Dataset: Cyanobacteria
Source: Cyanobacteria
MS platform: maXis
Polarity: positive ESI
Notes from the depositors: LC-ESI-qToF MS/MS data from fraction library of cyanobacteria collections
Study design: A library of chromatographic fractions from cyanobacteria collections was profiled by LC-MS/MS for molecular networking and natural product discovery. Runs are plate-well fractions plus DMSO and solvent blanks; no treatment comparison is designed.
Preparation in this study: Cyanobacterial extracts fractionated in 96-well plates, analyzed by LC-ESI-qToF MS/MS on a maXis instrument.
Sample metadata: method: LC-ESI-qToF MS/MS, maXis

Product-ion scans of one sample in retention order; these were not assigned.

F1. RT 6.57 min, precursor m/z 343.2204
129.072: 20%; 143.087: 19%; 163.109: 15%; 169.097: 22%; 183.120: 17%; 199.148: 15%; 201.126: 16%; 213.129: 16%; 215.139: 12%; 217.124: 12%; 247.167: 21%; 255.132: 16%; 272.188: 13%; 283.206: 13%; 307.206: 25%; 307.264: 14%; 325.214: 52%; 326.216: 14%; 327.229: 14%; 341.207: 100%; 341.263: 23%; 343.223: 70%

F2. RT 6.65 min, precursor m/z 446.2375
132.987: 5%; 139.905: 5%; 192.098: 6%; 195.031: 7%; 198.073: 7%; 202.963: 7%; 220.977: 8%; 223.053: 6%; 235.096: 6%; 235.124: 6%; 243.123: 5%; 263.026: 6%; 277.209: 6%; 335.139: 6%; 336.233: 5%; 337.058: 8%; 345.190: 6%; 351.207: 7%; 369.194: 6%; 383.155: 6%; 401.165: 6%; 446.242: 100%

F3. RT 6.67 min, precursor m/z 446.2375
123.121: 7%; 167.173: 7%; 178.143: 7%; 197.009: 5%; 204.958: 5%; 205.060: 6%; 233.132: 5%; 264.173: 6%; 289.186: 6%; 298.112: 6%; 361.219: 5%; 363.187: 9%; 366.689: 7%; 381.193: 12%; 384.435: 6%; 403.052: 5%; 410.267: 4%; 411.267: 5%; 415.226: 7%; 446.240: 100%

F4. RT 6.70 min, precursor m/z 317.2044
103.058: 10%; 110.973: 9%; 121.100: 20%; 133.106: 9%; 145.105: 12%; 157.082: 9%; 161.092: 22%; 163.107: 15%; 175.154: 15%; 179.113: 10%; 189.092: 9%; 201.131: 12%; 205.153: 11%; 217.156: 15%; 241.196: 12%; 273.226: 10%; 275.151: 11%; 283.208: 12%; 291.226: 9%; 301.217: 39%; 315.136: 9%; 317.207: 100%

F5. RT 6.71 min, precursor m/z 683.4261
193.095: 7%; 205.092: 6%; 216.145: 7%; 231.103: 9%; 313.171: 6%; 328.229: 7%; 345.252: 6%; 347.267: 7%; 348.347: 9%; 357.211: 7%; 361.183: 6%; 371.157: 11%; 375.176: 6%; 397.159: 6%; 401.220: 7%; 517.229: 6%; 519.754: 7%; 523.322: 6%; 526.304: 8%; 579.330: 8%; 680.461: 7%; 683.431: 100%

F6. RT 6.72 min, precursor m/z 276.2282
95.085: 5%; 104.054: 5%; 105.070: 11%; 121.030: 6%; 122.094: 5%; 123.101: 5%; 149.023: 100%; 155.068: 6%; 169.023: 7%; 205.086: 5%; 213.017: 6%; 223.163: 6%; 229.044: 5%; 257.963: 6%; 259.208: 12%; 274.172: 5%

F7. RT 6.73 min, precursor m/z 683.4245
109.067: 5%; 175.064: 5%; 185.106: 6%; 199.096: 6%; 243.136: 7%; 274.145: 5%; 283.243: 6%; 302.153: 5%; 316.144: 6%; 331.175: 10%; 359.211: 6%; 369.189: 5%; 399.185: 7%; 468.936: 6%; 609.129: 6%; 625.896: 7%; 640.389: 6%; 647.501: 5%; 680.376: 8%; 680.482: 6%; 681.342: 6%; 683.430: 100%

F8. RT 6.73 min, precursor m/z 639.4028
129.075: 9%; 197.138: 8%; 207.109: 7%; 216.102: 8%; 221.054: 10%; 259.070: 7%; 278.081: 7%; 279.161: 7%; 287.172: 8%; 301.142: 23%; 306.128: 8%; 312.664: 8%; 316.137: 8%; 325.269: 7%; 359.213: 21%; 362.299: 11%; 363.328: 7%; 405.245: 7%; 489.285: 7%; 497.349: 7%; 525.305: 7%; 639.407: 100%

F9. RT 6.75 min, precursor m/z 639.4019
115.076: 7%; 178.079: 6%; 215.131: 7%; 227.132: 6%; 239.136: 7%; 273.200: 8%; 291.149: 8%; 301.141: 27%; 301.178: 6%; 309.141: 7%; 313.217: 7%; 318.211: 7%; 337.233: 7%; 343.240: 8%; 359.218: 19%; 362.303: 12%; 363.305: 8%; 435.139: 7%; 448.189: 6%; 553.337: 7%; 637.401: 9%; 639.406: 100%

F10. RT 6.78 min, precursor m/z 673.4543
149.094: 4%; 159.042: 4%; 159.075: 4%; 173.052: 5%; 187.066: 7%; 191.068: 9%; 215.143: 4%; 231.096: 5%; 245.116: 6%; 271.129: 4%; 337.232: 30%; 338.241: 6%; 341.208: 13%; 342.209: 6%; 343.224: 4%; 357.201: 6%; 359.217: 100%; 360.219: 22%; 360.294: 4%; 361.232: 6%; 362.243: 4%; 377.184: 4%

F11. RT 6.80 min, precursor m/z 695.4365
138.000: 11%; 177.059: 18%; 191.070: 34%; 191.106: 11%; 203.996: 11%; 253.153: 15%; 298.139: 11%; 334.359: 14%; 337.240: 19%; 341.203: 16%; 359.221: 40%; 361.229: 16%; 364.185: 12%; 381.201: 44%; 382.209: 38%; 383.214: 100%; 384.219: 34%; 385.224: 14%; 419.188: 15%; 421.299: 14%; 693.474: 24%; 695.441: 46%

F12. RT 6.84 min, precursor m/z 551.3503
167.073: 6%; 171.063: 5%; 171.100: 7%; 171.121: 8%; 184.033: 6%; 186.096: 6%; 214.114: 6%; 239.097: 5%; 254.135: 6%; 269.064: 6%; 334.155: 5%; 335.174: 5%; 337.230: 7%; 351.161: 11%; 354.212: 5%; 377.265: 5%; 385.095: 6%; 427.236: 6%; 490.439: 6%; 507.458: 7%; 548.329: 5%; 551.356: 100%

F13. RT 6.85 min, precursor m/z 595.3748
107.079: 3%; 163.152: 4%; 171.069: 4%; 175.146: 4%; 236.138: 4%; 257.104: 4%; 279.232: 4%; 297.232: 3%; 302.147: 3%; 319.224: 5%; 337.237: 5%; 346.267: 4%; 347.171: 3%; 384.385: 4%; 391.340: 4%; 434.172: 4%; 479.375: 5%; 485.248: 3%; 547.468: 4%; 579.427: 4%; 593.480: 7%; 595.381: 100%

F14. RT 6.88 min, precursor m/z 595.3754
146.062: 5%; 147.111: 5%; 169.122: 5%; 232.094: 6%; 257.069: 5%; 257.104: 7%; 279.235: 7%; 281.100: 5%; 297.089: 6%; 301.139: 5%; 319.222: 11%; 320.242: 6%; 326.210: 5%; 337.238: 6%; 345.005: 5%; 348.185: 5%; 425.256: 6%; 461.356: 5%; 480.913: 5%; 589.789: 5%; 593.474: 5%; 595.380: 100%

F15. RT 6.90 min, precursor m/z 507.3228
112.054: 3%; 155.071: 2%; 169.031: 2%; 171.063: 3%; 209.099: 3%; 252.089: 2%; 272.145: 2%; 287.156: 2%; 301.154: 2%; 320.234: 3%; 359.221: 2%; 364.041: 3%; 415.470: 2%; 421.222: 4%; 422.228: 3%; 443.268: 3%; 446.286: 2%; 462.322: 3%; 465.160: 2%; 486.287: 2%; 493.362: 2%; 507.329: 100%

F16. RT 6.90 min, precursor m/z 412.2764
143.094: 8%; 162.086: 9%; 177.122: 8%; 195.101: 8%; 223.047: 10%; 235.132: 19%; 269.173: 15%; 279.244: 9%; 301.133: 9%; 323.242: 9%; 337.235: 100%; 337.288: 8%; 338.209: 21%; 339.219: 9%; 381.327: 12%; 394.272: 11%; 394.315: 10%; 397.156: 8%; 409.213: 9%; 410.257: 8%; 410.298: 8%; 412.280: 61%

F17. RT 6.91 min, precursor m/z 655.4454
126.125: 9%; 177.123: 37%; 178.127: 17%; 182.153: 8%; 186.104: 7%; 187.105: 8%; 235.131: 18%; 272.211: 8%; 298.222: 8%; 319.223: 35%; 320.227: 21%; 337.234: 100%; 338.238: 65%; 339.244: 29%; 341.204: 77%; 342.210: 13%; 343.222: 11%; 346.276: 8%; 362.224: 9%; 364.280: 13%; 378.201: 8%; 655.447: 12%

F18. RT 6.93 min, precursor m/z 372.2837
45.925: 40%; 66.050: 41%; 105.068: 100%; 106.072: 41%; 107.083: 34%; 122.097: 68%; 133.099: 46%; 171.123: 41%; 183.140: 36%; 193.084: 46%; 204.141: 46%; 205.209: 39%; 251.211: 39%; 258.187: 91%; 260.199: 79%; 266.992: 40%; 273.174: 37%; 274.177: 53%; 295.155: 86%; 352.311: 53%; 357.166: 40%; 369.345: 61%

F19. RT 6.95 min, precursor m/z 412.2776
170.056: 3%; 177.122: 4%; 185.080: 35%; 186.088: 4%; 198.089: 7%; 212.104: 6%; 217.074: 5%; 268.166: 11%; 269.173: 23%; 270.177: 8%; 284.156: 9%; 286.179: 5%; 289.151: 3%; 298.178: 13%; 299.177: 4%; 301.166: 10%; 324.193: 5%; 337.234: 25%; 338.217: 4%; 394.269: 19%; 395.276: 4%; 412.282: 100%

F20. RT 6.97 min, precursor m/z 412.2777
185.080: 37%; 186.083: 6%; 198.090: 9%; 212.104: 5%; 217.068: 9%; 226.117: 5%; 227.129: 5%; 240.137: 5%; 268.166: 7%; 269.174: 18%; 270.180: 4%; 284.163: 7%; 286.173: 6%; 298.177: 15%; 337.237: 19%; 380.248: 5%; 393.302: 4%; 394.272: 8%; 395.275: 8%; 410.244: 4%; 410.297: 4%; 412.281: 100%

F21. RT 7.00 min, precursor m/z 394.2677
100.933: 6%; 105.065: 11%; 119.085: 7%; 122.094: 6%; 123.103: 6%; 127.005: 6%; 129.073: 6%; 142.999: 6%; 148.078: 6%; 175.162: 8%; 229.068: 6%; 230.018: 6%; 247.086: 7%; 269.068: 6%; 274.980: 6%; 319.177: 6%; 319.224: 6%; 338.237: 7%; 340.259: 7%; 341.266: 5%; 378.275: 7%; 394.271: 100%

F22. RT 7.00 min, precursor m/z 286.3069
149.067: 5%; 185.996: 5%; 209.134: 5%; 239.133: 8%; 245.054: 7%; 250.260: 7%; 258.171: 7%; 268.314: 8%; 269.299: 5%; 274.047: 6%; 284.269: 6%; 284.329: 3%; 286.309: 100%

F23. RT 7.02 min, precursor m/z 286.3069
193.057: 7%; 197.082: 7%; 207.095: 6%; 227.090: 8%; 229.071: 13%; 231.070: 6%; 268.263: 6%; 268.297: 5%; 284.296: 17%; 284.328: 13%; 286.309: 100%

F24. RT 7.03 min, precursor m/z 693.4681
105.068: 11%; 123.083: 9%; 159.042: 11%; 207.095: 12%; 229.081: 13%; 236.132: 9%; 271.131: 9%; 323.172: 9%; 326.997: 9%; 337.229: 19%; 341.197: 22%; 359.225: 12%; 360.294: 14%; 364.280: 11%; 378.297: 11%; 380.214: 9%; 381.203: 25%; 381.254: 10%; 383.219: 10%; 394.267: 13%; 586.239: 11%; 693.473: 100%

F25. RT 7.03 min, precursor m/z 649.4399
155.106: 4%; 207.100: 61%; 208.102: 7%; 211.061: 3%; 230.075: 3%; 234.120: 4%; 235.131: 9%; 237.124: 3%; 237.154: 3%; 310.175: 7%; 319.228: 4%; 331.019: 4%; 331.224: 4%; 336.181: 4%; 337.234: 100%; 338.237: 25%; 338.360: 3%; 346.271: 4%; 350.143: 3%; 353.201: 5%; 411.200: 3%; 649.449: 34%

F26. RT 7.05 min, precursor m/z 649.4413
155.108: 7%; 165.123: 8%; 207.099: 29%; 208.107: 7%; 235.127: 18%; 238.121: 9%; 250.162: 8%; 300.177: 7%; 331.228: 7%; 332.222: 7%; 337.233: 84%; 338.237: 16%; 339.211: 10%; 343.133: 9%; 356.218: 7%; 373.135: 8%; 375.249: 8%; 493.808: 7%; 511.172: 8%; 545.278: 9%; 647.366: 7%; 649.451: 100%

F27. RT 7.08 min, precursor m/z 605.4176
185.046: 7%; 193.045: 6%; 229.083: 7%; 231.130: 7%; 238.179: 8%; 270.339: 7%; 274.217: 9%; 308.168: 8%; 329.135: 6%; 331.224: 7%; 333.231: 6%; 338.302: 9%; 359.218: 9%; 360.226: 6%; 389.120: 6%; 428.190: 6%; 460.252: 7%; 507.260: 7%; 529.271: 6%; 541.119: 6%; 599.547: 7%; 605.420: 100%

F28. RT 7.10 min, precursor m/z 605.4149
190.128: 6%; 224.983: 9%; 226.951: 6%; 239.135: 6%; 270.309: 9%; 279.094: 5%; 289.142: 5%; 290.060: 8%; 291.189: 10%; 371.207: 6%; 378.285: 5%; 423.164: 5%; 434.781: 6%; 449.251: 7%; 452.192: 6%; 586.374: 6%; 603.407: 12%; 605.421: 100%

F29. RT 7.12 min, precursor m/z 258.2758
109.065: 5%; 109.103: 5%; 126.096: 5%; 133.098: 5%; 149.997: 7%; 151.111: 5%; 158.004: 6%; 163.058: 5%; 164.949: 6%; 173.129: 6%; 174.130: 15%; 175.969: 5%; 177.872: 5%; 180.987: 7%; 186.139: 6%; 189.168: 5%; 201.183: 5%; 208.213: 5%; 240.084: 6%; 256.260: 13%; 256.297: 14%; 258.277: 100%

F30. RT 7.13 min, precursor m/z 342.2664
93.070: 33%; 107.101: 24%; 109.090: 26%; 129.066: 24%; 163.073: 24%; 199.149: 26%; 231.799: 25%; 238.213: 31%; 243.206: 24%; 249.165: 43%; 292.159: 30%; 294.251: 24%; 301.214: 39%; 302.214: 31%; 323.702: 32%; 324.314: 27%; 325.216: 19%; 327.224: 24%; 327.256: 37%; 340.303: 33%; 342.266: 100%

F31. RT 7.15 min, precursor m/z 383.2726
97.024: 9%; 100.075: 8%; 113.022: 9%; 142.058: 15%; 143.071: 9%; 149.021: 8%; 175.070: 15%; 183.064: 8%; 200.171: 8%; 216.109: 19%; 242.152: 8%; 270.314: 9%; 271.153: 13%; 271.199: 10%; 297.136: 8%; 324.390: 8%; 326.228: 8%; 327.250: 9%; 367.229: 18%; 380.756: 15%; 381.297: 12%; 383.276: 100%

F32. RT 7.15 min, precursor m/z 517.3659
107.962: 8%; 130.069: 8%; 141.049: 6%; 171.082: 7%; 271.161: 11%; 346.822: 7%; 391.240: 11%; 417.232: 6%; 427.463: 7%; 429.193: 7%; 479.317: 5%; 484.192: 7%; 491.255: 7%; 498.197: 10%; 515.123: 7%; 515.231: 8%; 515.354: 9%; 517.369: 100%

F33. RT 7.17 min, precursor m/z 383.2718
112.045: 12%; 113.020: 21%; 116.995: 11%; 136.050: 11%; 174.048: 12%; 183.058: 18%; 216.110: 30%; 257.114: 25%; 258.119: 16%; 270.313: 25%; 271.169: 25%; 275.238: 17%; 301.072: 11%; 317.292: 12%; 323.047: 11%; 324.326: 15%; 361.176: 11%; 365.198: 15%; 365.267: 27%; 367.300: 12%; 381.234: 18%; 383.277: 100%

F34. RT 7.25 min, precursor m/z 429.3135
167.037: 6%; 191.167: 5%; 226.950: 5%; 228.961: 4%; 296.170: 5%; 303.151: 6%; 315.179: 5%; 327.196: 5%; 343.137: 5%; 343.225: 5%; 349.232: 4%; 350.711: 4%; 351.269: 6%; 367.376: 4%; 368.670: 4%; 373.205: 5%; 389.196: 5%; 411.374: 6%; 415.287: 6%; 426.763: 5%; 427.313: 4%; 429.319: 100%

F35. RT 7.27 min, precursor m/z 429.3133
121.099: 5%; 126.024: 5%; 146.975: 4%; 147.089: 5%; 147.147: 6%; 205.117: 6%; 216.919: 4%; 226.951: 10%; 239.231: 4%; 247.158: 4%; 275.118: 5%; 307.170: 5%; 311.286: 4%; 334.192: 7%; 348.336: 4%; 351.260: 7%; 369.251: 5%; 389.706: 5%; 393.306: 5%; 427.226: 7%; 427.336: 7%; 429.318: 100%

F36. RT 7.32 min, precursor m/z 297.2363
119.082: 2%; 150.133: 2%; 161.128: 5%; 165.162: 4%; 195.169: 3%; 207.190: 3%; 213.072: 3%; 226.167: 3%; 227.003: 3%; 243.206: 3%; 251.240: 4%; 252.092: 2%; 258.289: 5%; 278.958: 3%; 279.229: 12%; 279.263: 3%; 281.248: 5%; 295.098: 3%; 295.185: 3%; 295.259: 3%; 295.290: 2%; 297.239: 100%

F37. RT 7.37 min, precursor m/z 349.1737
99.083: 4%; 133.101: 8%; 156.140: 6%; 161.137: 4%; 162.104: 4%; 171.118: 4%; 226.178: 9%; 235.131: 14%; 249.186: 7%; 252.222: 5%; 261.145: 8%; 266.212: 4%; 311.272: 5%; 315.267: 6%; 324.232: 5%; 328.966: 5%; 332.303: 7%; 333.278: 27%; 333.330: 5%; 334.285: 9%; 347.258: 10%; 349.178: 100%

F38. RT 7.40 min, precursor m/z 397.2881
63.998: 5%; 97.026: 7%; 105.069: 6%; 113.020: 18%; 119.084: 4%; 149.079: 4%; 156.078: 14%; 173.071: 4%; 174.080: 6%; 185.076: 5%; 212.091: 4%; 229.122: 4%; 259.212: 6%; 286.316: 4%; 317.167: 5%; 321.236: 5%; 377.213: 4%; 377.324: 4%; 379.279: 8%; 380.300: 10%; 394.269: 6%; 397.291: 100%

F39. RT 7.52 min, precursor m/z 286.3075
107.966: 2%; 111.114: 2%; 113.131: 2%; 122.054: 2%; 139.111: 3%; 150.102: 2%; 166.104: 2%; 167.142: 2%; 196.080: 2%; 208.969: 2%; 218.119: 1%; 220.937: 3%; 241.156: 2%; 248.082: 2%; 255.103: 2%; 268.183: 2%; 268.298: 2%; 283.285: 2%; 284.178: 2%; 284.291: 4%; 284.332: 18%; 286.310: 100%

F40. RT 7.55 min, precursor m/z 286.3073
101.001: 2%; 111.114: 2%; 119.088: 2%; 125.130: 1%; 128.878: 1%; 219.037: 2%; 220.929: 3%; 223.103: 1%; 233.876: 1%; 238.102: 1%; 243.113: 2%; 253.110: 2%; 257.148: 2%; 268.299: 2%; 271.206: 2%; 284.127: 2%; 284.293: 6%; 284.331: 16%; 286.311: 100%

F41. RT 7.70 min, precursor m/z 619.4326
118.958: 8%; 136.004: 8%; 151.099: 9%; 155.108: 9%; 192.051: 8%; 227.066: 10%; 263.116: 8%; 265.138: 10%; 288.939: 8%; 304.118: 11%; 328.832: 8%; 350.889: 7%; 369.412: 7%; 415.985: 8%; 447.780: 11%; 465.353: 10%; 539.283: 7%; 559.003: 8%; 576.895: 9%; 608.706: 7%; 617.345: 6%; 619.439: 100%

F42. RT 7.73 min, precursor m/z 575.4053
149.060: 6%; 220.179: 5%; 297.909: 6%; 301.178: 7%; 306.177: 6%; 310.135: 7%; 342.868: 6%; 424.886: 6%; 463.924: 6%; 536.984: 5%; 573.323: 5%; 575.413: 100%

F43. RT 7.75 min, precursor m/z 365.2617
149.093: 40%; 150.098: 6%; 178.087: 6%; 193.115: 6%; 222.159: 11%; 226.953: 11%; 243.216: 6%; 262.155: 8%; 263.162: 48%; 263.216: 6%; 264.168: 8%; 265.165: 9%; 267.197: 9%; 279.160: 12%; 286.077: 6%; 286.310: 7%; 297.179: 6%; 347.258: 6%; 348.262: 6%; 363.250: 8%; 363.284: 7%; 365.265: 100%

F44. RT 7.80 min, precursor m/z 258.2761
117.075: 6%; 133.097: 5%; 135.118: 7%; 139.108: 6%; 145.120: 6%; 147.110: 6%; 149.033: 7%; 181.018: 5%; 184.871: 8%; 188.985: 8%; 196.111: 8%; 200.035: 6%; 203.195: 7%; 204.038: 6%; 208.175: 5%; 214.163: 9%; 221.045: 6%; 232.931: 5%; 256.261: 7%; 256.299: 15%; 258.278: 100%

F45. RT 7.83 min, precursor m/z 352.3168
95.087: 45%; 109.101: 30%; 126.094: 18%; 142.158: 100%; 143.164: 27%; 177.164: 37%; 193.160: 22%; 209.150: 20%; 210.185: 96%; 211.189: 21%; 212.199: 43%; 223.174: 26%; 224.200: 52%; 225.205: 21%; 226.176: 35%; 226.227: 23%; 228.192: 22%; 238.215: 48%; 331.306: 22%; 334.310: 27%; 335.293: 99%; 352.318: 81%

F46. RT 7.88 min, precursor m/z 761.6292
63.091: 3%; 140.143: 2%; 150.090: 3%; 164.072: 3%; 178.121: 4%; 216.034: 2%; 221.174: 5%; 222.186: 4%; 236.159: 3%; 239.191: 2%; 250.174: 8%; 262.177: 45%; 263.180: 6%; 320.287: 2%; 374.304: 7%; 375.302: 4%; 377.190: 2%; 390.281: 3%; 392.188: 2%; 392.312: 100%; 393.316: 32%; 394.315: 4%

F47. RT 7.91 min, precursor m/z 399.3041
74.898: 7%; 182.094: 7%; 201.132: 8%; 224.139: 9%; 234.092: 7%; 235.129: 11%; 245.225: 8%; 246.226: 6%; 260.199: 5%; 271.207: 6%; 286.307: 6%; 296.303: 7%; 315.171: 8%; 323.194: 7%; 324.246: 6%; 329.178: 7%; 380.309: 6%; 396.281: 6%; 397.256: 6%; 397.287: 5%; 399.309: 100%

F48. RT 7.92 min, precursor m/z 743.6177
137.136: 3%; 178.209: 3%; 188.165: 3%; 236.135: 3%; 243.094: 3%; 262.175: 29%; 263.093: 3%; 274.339: 3%; 312.224: 4%; 317.213: 3%; 318.277: 3%; 372.294: 3%; 374.242: 3%; 374.302: 100%; 375.305: 33%; 376.251: 3%; 376.309: 15%; 391.220: 3%; 392.312: 29%; 421.046: 3%; 485.712: 3%; 540.267: 3%

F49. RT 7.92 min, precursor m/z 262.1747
48.030: 4%; 123.993: 6%; 133.959: 4%; 145.094: 5%; 159.115: 5%; 163.146: 4%; 165.138: 4%; 180.946: 5%; 180.985: 7%; 197.977: 4%; 220.983: 4%; 222.032: 5%; 243.207: 10%; 259.115: 4%; 259.969: 5%; 260.279: 5%; 262.178: 100%

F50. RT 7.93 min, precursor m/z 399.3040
105.066: 5%; 122.059: 5%; 122.095: 6%; 134.100: 5%; 148.027: 6%; 177.050: 5%; 185.149: 5%; 197.079: 5%; 215.128: 8%; 218.160: 5%; 223.020: 6%; 234.089: 7%; 235.099: 6%; 258.184: 8%; 265.212: 6%; 267.099: 5%; 286.306: 5%; 317.178: 5%; 323.195: 9%; 379.297: 7%; 397.294: 14%; 399.308: 100%

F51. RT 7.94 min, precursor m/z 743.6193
205.189: 5%; 233.168: 6%; 242.217: 5%; 253.919: 7%; 262.178: 18%; 263.183: 14%; 301.296: 5%; 303.254: 5%; 313.181: 5%; 325.125: 6%; 364.147: 5%; 371.161: 5%; 374.302: 100%; 375.309: 30%; 376.253: 8%; 376.306: 6%; 390.325: 5%; 391.173: 6%; 392.314: 43%; 393.315: 9%; 430.282: 5%; 665.431: 6%

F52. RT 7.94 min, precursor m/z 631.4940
123.041: 9%; 145.065: 7%; 232.166: 7%; 262.179: 100%; 263.124: 13%; 263.178: 18%; 298.108: 8%; 315.161: 7%; 317.181: 6%; 335.248: 7%; 337.274: 8%; 353.152: 7%; 353.223: 7%; 359.219: 7%; 392.134: 7%; 392.315: 28%; 393.314: 18%; 394.306: 7%; 433.168: 8%; 470.208: 9%; 543.168: 7%; 628.388: 7%

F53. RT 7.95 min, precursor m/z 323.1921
113.044: 6%; 137.136: 6%; 172.130: 6%; 225.112: 5%; 242.035: 6%; 264.234: 8%; 280.240: 5%; 281.120: 6%; 285.277: 7%; 294.146: 5%; 296.191: 7%; 304.243: 7%; 307.263: 10%; 317.146: 5%; 321.165: 8%; 321.211: 5%; 321.246: 14%; 323.195: 100%

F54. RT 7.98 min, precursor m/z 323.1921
57.983: 3%; 96.090: 4%; 111.045: 4%; 120.988: 3%; 125.099: 4%; 139.990: 4%; 140.087: 4%; 155.111: 4%; 166.138: 6%; 189.106: 4%; 191.142: 4%; 272.106: 5%; 278.314: 4%; 287.247: 4%; 298.766: 4%; 299.892: 6%; 302.178: 4%; 306.835: 4%; 307.269: 7%; 308.263: 4%; 321.236: 8%; 323.196: 100%

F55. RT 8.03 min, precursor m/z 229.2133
95.085: 7%; 103.076: 12%; 109.102: 9%; 115.072: 5%; 117.089: 10%; 131.109: 14%; 133.102: 5%; 139.113: 7%; 145.121: 8%; 149.129: 9%; 163.147: 5%; 175.150: 9%; 187.165: 10%; 191.180: 7%; 193.162: 7%; 209.184: 6%; 211.169: 6%; 212.176: 4%; 227.102: 5%; 227.150: 5%; 227.177: 7%; 229.216: 100%

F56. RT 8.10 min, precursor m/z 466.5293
133.991: 7%; 135.051: 8%; 135.079: 7%; 136.060: 7%; 150.087: 7%; 211.023: 7%; 224.068: 9%; 251.117: 7%; 262.174: 7%; 273.184: 8%; 330.914: 7%; 357.068: 7%; 361.788: 9%; 387.187: 8%; 387.230: 10%; 405.008: 7%; 418.831: 8%; 421.160: 7%; 429.031: 7%; 433.313: 7%; 463.299: 10%; 466.533: 100%

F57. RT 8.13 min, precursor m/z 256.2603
99.076: 3%; 99.922: 2%; 102.092: 2%; 109.098: 2%; 116.106: 2%; 128.034: 2%; 130.121: 5%; 137.052: 2%; 149.133: 2%; 153.131: 2%; 158.152: 2%; 185.985: 2%; 191.178: 3%; 206.148: 3%; 207.163: 2%; 213.087: 2%; 221.149: 2%; 241.960: 2%; 242.152: 2%; 256.262: 100%

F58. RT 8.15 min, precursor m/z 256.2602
93.946: 2%; 94.061: 2%; 102.095: 2%; 130.069: 4%; 133.100: 2%; 135.081: 2%; 137.101: 2%; 141.987: 2%; 146.074: 3%; 151.116: 2%; 158.997: 2%; 175.178: 2%; 182.161: 2%; 189.166: 3%; 191.172: 2%; 194.187: 2%; 194.856: 2%; 219.214: 2%; 232.139: 3%; 237.192: 2%; 254.128: 2%; 256.264: 100%

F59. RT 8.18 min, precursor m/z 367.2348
133.101: 6%; 161.021: 4%; 172.108: 6%; 193.076: 4%; 201.171: 5%; 236.141: 5%; 265.070: 4%; 276.235: 4%; 299.078: 5%; 299.195: 5%; 304.750: 5%; 305.971: 4%; 306.183: 4%; 319.159: 4%; 325.213: 5%; 336.777: 5%; 346.111: 5%; 346.163: 5%; 347.263: 4%; 364.371: 6%; 365.262: 5%; 367.238: 100%

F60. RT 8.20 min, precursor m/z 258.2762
117.086: 6%; 131.118: 7%; 135.116: 6%; 151.070: 6%; 176.074: 5%; 178.988: 5%; 179.018: 6%; 181.050: 6%; 181.190: 6%; 186.107: 6%; 192.932: 5%; 193.079: 7%; 216.096: 5%; 217.118: 6%; 220.942: 6%; 221.101: 6%; 223.955: 6%; 229.231: 7%; 240.266: 11%; 256.265: 35%; 256.294: 16%; 258.279: 100%

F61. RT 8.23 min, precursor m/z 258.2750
112.125: 19%; 125.093: 14%; 126.096: 14%; 135.116: 16%; 138.138: 12%; 139.110: 13%; 149.880: 15%; 156.014: 14%; 187.159: 15%; 190.985: 14%; 199.133: 17%; 214.930: 16%; 216.146: 14%; 219.213: 14%; 220.217: 24%; 237.216: 13%; 240.277: 13%; 241.267: 12%; 242.019: 12%; 247.976: 17%; 256.261: 100%; 256.296: 16%

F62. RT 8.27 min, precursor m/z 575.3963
161.059: 9%; 201.047: 9%; 231.182: 9%; 277.209: 14%; 278.202: 9%; 278.237: 11%; 279.210: 14%; 295.216: 8%; 296.210: 16%; 299.196: 100%; 300.196: 39%; 313.231: 18%; 323.192: 12%; 361.175: 8%; 393.337: 9%; 403.291: 9%; 540.591: 13%; 549.451: 12%; 550.452: 9%; 551.475: 9%; 560.368: 9%; 575.398: 99%

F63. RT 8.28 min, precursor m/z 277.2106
123.116: 5%; 127.074: 5%; 151.067: 5%; 162.045: 6%; 166.102: 6%; 167.065: 5%; 211.246: 4%; 224.980: 4%; 237.219: 4%; 238.047: 5%; 239.077: 6%; 254.071: 7%; 254.960: 4%; 266.046: 5%; 275.126: 5%; 275.229: 4%; 277.213: 100%
